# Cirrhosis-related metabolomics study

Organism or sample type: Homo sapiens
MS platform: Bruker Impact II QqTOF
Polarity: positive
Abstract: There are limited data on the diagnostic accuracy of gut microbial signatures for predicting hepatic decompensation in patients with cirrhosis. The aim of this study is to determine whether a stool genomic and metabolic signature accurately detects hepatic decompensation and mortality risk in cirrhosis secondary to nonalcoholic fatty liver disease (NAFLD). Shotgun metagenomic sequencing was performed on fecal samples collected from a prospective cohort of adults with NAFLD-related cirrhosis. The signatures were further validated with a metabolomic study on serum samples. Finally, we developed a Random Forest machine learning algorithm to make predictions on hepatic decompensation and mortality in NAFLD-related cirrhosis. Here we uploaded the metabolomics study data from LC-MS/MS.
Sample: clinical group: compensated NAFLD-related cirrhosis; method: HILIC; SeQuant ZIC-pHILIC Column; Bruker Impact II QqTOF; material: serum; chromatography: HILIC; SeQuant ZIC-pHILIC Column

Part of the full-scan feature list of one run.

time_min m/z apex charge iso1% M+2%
19.14 186.994 4.2e2 - - -
19.16 315.232 6.9e2 - - -
19.18 116.985 5.0e2 - - -
19.22 125.070 5.7e2 - - -
19.24 155.973 8.6e2 - - -
19.25 246.205 9.3e2 - - -
19.29 311.201 7.9e2 - - -
19.30 217.037 8.4e2 - - -
19.41 158.995 8.2e2 - - -
19.41 315.231 6.9e2 - - -
19.43 116.985 8.4e2 - - -
19.43 329.210 5.8e2 - - -
19.46 175.118 8.6e2 - - -
19.49 173.983 5.8e2 - - -
19.50 329.213 4.8e2 - - -
19.58 116.985 6.3e2 - - -
19.59 217.037 6.4e2 - - -
19.59 116.071 4.1e2 - - -
19.60 329.210 7.0e2 - - -
19.61 311.200 8.1e2 - - -
19.65 158.995 6.7e2 - - -
19.66 277.013 5.3e2 - - -
19.67 175.026 7.9e2 - - -
19.70 147.111 4.9e2 - - -
19.70 116.986 7.3e2 - - -
19.71 177.006 7.4e2 - - -
19.74 329.210 5.4e2 - - -
19.79 217.037 8.2e2 - - -
19.84 173.983 4.9e2 - - -
19.87 217.037 5.8e2 - - -
19.88 277.013 3.8e2 - - -
19.89 132.101 4.4e2 - - -
19.95 329.212 4.8e2 - - -
19.95 116.986 6.7e2 - - -
19.96 311.200 7.5e2 - - -
19.97 82.027 6.1e2 - - -
19.98 175.117 6.9e2 - - -
20.01 329.208 5.4e2 - - -
20.02 315.232 8.1e2 - - -
20.03 277.012 5.1e2 - - -
20.07 158.994 5.7e2 - - -
20.09 173.983 6.5e2 - - -
20.09 177.006 6.2e2 - - -
20.13 329.211 6.1e2 - - -
20.13 217.036 9.1e2 - - -
20.14 175.118 3.7e2 - - -
20.17 82.026 1.2e3 - - -
20.17 277.012 4.9e2 - - -
20.17 173.983 5.8e2 - - -
20.18 219.054 4.2e2 - - -
20.18 163.017 4.9e2 - - -
20.26 246.205 1.0e3 - - -
20.26 173.983 6.3e2 - - -
20.28 163.016 6.1e2 - - -
20.29 172.987 3.8e2 - - -
20.33 329.208 6.7e2 - - -
20.34 235.048 4.2e2 - - -
20.35 125.070 6.2e2 - - -
20.41 329.212 7.8e2 - - -
20.41 158.995 8.4e2 - - -
20.41 175.118 5.0e2 - - -
20.42 173.983 6.6e2 - - -
20.45 158.995 6.6e2 - - -
20.45 82.026 5.9e2 - - -
20.49 315.232 8.1e2 - - -
20.52 175.026 1.1e3 - - -
20.52 116.986 6.3e2 - - -
20.52 177.005 5.3e2 - - -
20.53 175.117 4.7e2 - - -
20.54 305.966 6.5e2 - - -
20.57 329.211 5.6e2 - - -
20.58 163.017 5.3e2 - - -
20.58 155.972 9.0e2 - - -
20.62 277.011 3.9e2 - - -
20.71 173.983 4.6e2 - - -
20.71 219.052 4.4e2 - - -
20.72 315.232 8.5e2 - - -
20.76 246.206 6.6e2 - - -
20.76 163.017 5.9e2 - - -
20.79 140.067 5.9e2 - - -
20.79 177.005 7.9e2 - - -
20.79 73.065 5.5e2 - - -
20.85 305.966 5.0e2 - - -
20.89 329.211 6.2e2 - - -
20.89 140.067 7.5e2 - - -
20.92 315.231 8.7e2 - - -
20.94 235.048 5.2e2 - - -
20.95 116.985 6.6e2 - - -
20.97 217.037 7.9e2 - - -
20.97 305.965 5.5e2 - - -
20.98 125.071 5.8e2 - - -
20.99 246.205 7.1e2 - - -
21.10 177.005 7.1e2 - - -
21.13 305.969 4.9e2 - - -
21.14 329.210 6.3e2 - - -
21.17 163.016 5.2e2 - - -
21.17 125.070 5.2e2 - - -
21.17 246.205 7.1e2 - - -
21.20 116.985 6.3e2 - - -
21.23 315.234 6.9e2 - - -
21.29 329.210 7.4e2 - - -
21.29 163.017 6.5e2 - - -
21.32 305.966 5.1e2 - - -
21.32 82.026 8.1e2 - - -
21.33 329.214 5.0e2 - - -
21.33 140.066 5.5e2 - - -
21.35 116.985 5.5e2 - - -
21.40 246.207 4.6e2 - - -
21.41 177.006 6.3e2 - - -
21.42 315.232 8.5e2 - - -
21.45 235.048 4.5e2 - - -
21.49 329.211 6.1e2 - - -
21.52 175.026 9.6e2 - - -
21.52 217.037 8.6e2 - - -
21.52 315.232 9.7e2 - - -
21.54 305.966 5.6e2 - - -
21.56 125.070 4.6e2 - - -
21.58 246.204 4.9e2 - - -
21.60 235.048 5.3e2 - - -
21.61 125.070 5.4e2 - - -
21.62 305.968 6.5e2 - - -
21.62 140.067 5.3e2 - - -
21.65 177.005 9.2e2 - - -
21.66 329.209 6.1e2 - - -
21.68 143.053 4.6e2 - - -
21.69 246.204 4.3e2 - - -
21.72 329.213 5.4e2 - - -
21.74 158.995 8.9e2 - - -
21.75 116.985 7.1e2 - - -
21.77 131.116 5.0e2 - - -
21.77 246.204 4.8e2 - - -
21.78 235.047 5.9e2 - - -
21.78 305.966 5.7e2 - - -
21.83 195.017 4.1e2 - - -
21.85 116.985 5.8e2 - - -
21.85 147.111 4.8e2 - - -
21.88 219.052 4.1e2 - - -
21.94 329.210 7.2e2 - - -
21.95 157.015 1.2e3 - - -
21.95 163.016 8.7e2 - - -
21.96 305.966 6.5e2 - - -
21.96 140.067 5.0e2 - - -
21.99 116.985 6.3e2 - - -
22.02 173.983 5.7e2 - - -
22.04 143.053 4.5e2 - - -
22.04 177.005 8.4e2 - - -
22.05 219.052 4.6e2 - - -
22.07 128.069 4.6e2 - - -
22.07 195.016 4.3e2 - - -
22.10 329.211 7.3e2 - - -
22.10 125.070 4.3e2 - - -
22.11 82.026 7.0e2 - - -
22.16 175.026 9.7e2 - - -
22.18 132.100 5.9e2 - - -
22.18 246.204 4.4e2 - - -
22.20 143.052 6.7e2 - - -
22.21 235.046 5.5e2 - - -
22.22 82.026 6.6e2 - - -
22.23 305.966 6.0e2 - - -
22.29 125.070 4.2e2 - - -
22.37 219.052 5.1e2 - - -
22.39 140.067 5.7e2 - - -
22.42 175.026 1.0e3 - - -
22.42 131.117 6.8e2 - - -
22.45 155.971 5.0e2 - - -
22.46 219.051 5.0e2 - - -
22.46 177.005 8.8e2 - - -
22.47 155.972 7.1e2 - - -
22.50 82.026 6.9e2 - - -
22.53 305.967 5.8e2 - - -
22.53 173.982 5.3e2 - - -
22.56 235.046 7.1e2 - - -
22.58 140.067 4.1e2 - - -
22.61 219.053 5.2e2 - - -
22.66 132.100 4.4e2 - - -
22.68 125.070 5.2e2 - - -
22.72 329.211 7.9e2 - - -
22.77 82.026 9.1e2 - - -
22.81 305.967 6.7e2 - - -
22.81 173.984 5.0e2 - - -
22.83 125.070 6.7e2 - - -
22.84 237.064 6.1e2 - - -
22.84 143.052 6.0e2 - - -
22.87 158.995 8.0e2 - - -
22.89 73.064 6.0e2 - - -
22.89 217.037 8.9e2 - - -
22.90 177.005 8.5e2 - - -
22.95 143.052 6.5e2 - - -
22.98 235.047 5.0e2 - - -
23.03 177.006 6.7e2 - - -
23.04 116.985 7.9e2 - - -
23.05 329.211 6.3e2 - - -
23.05 235.049 4.8e2 - - -
23.07 125.070 5.8e2 - - -
23.12 305.967 7.1e2 - - -
23.13 125.070 7.1e2 - - -
23.15 73.065 4.4e2 - - -
23.16 82.026 5.2e2 - - -
23.26 217.036 9.0e2 - - -
23.27 305.966 6.9e2 - - -
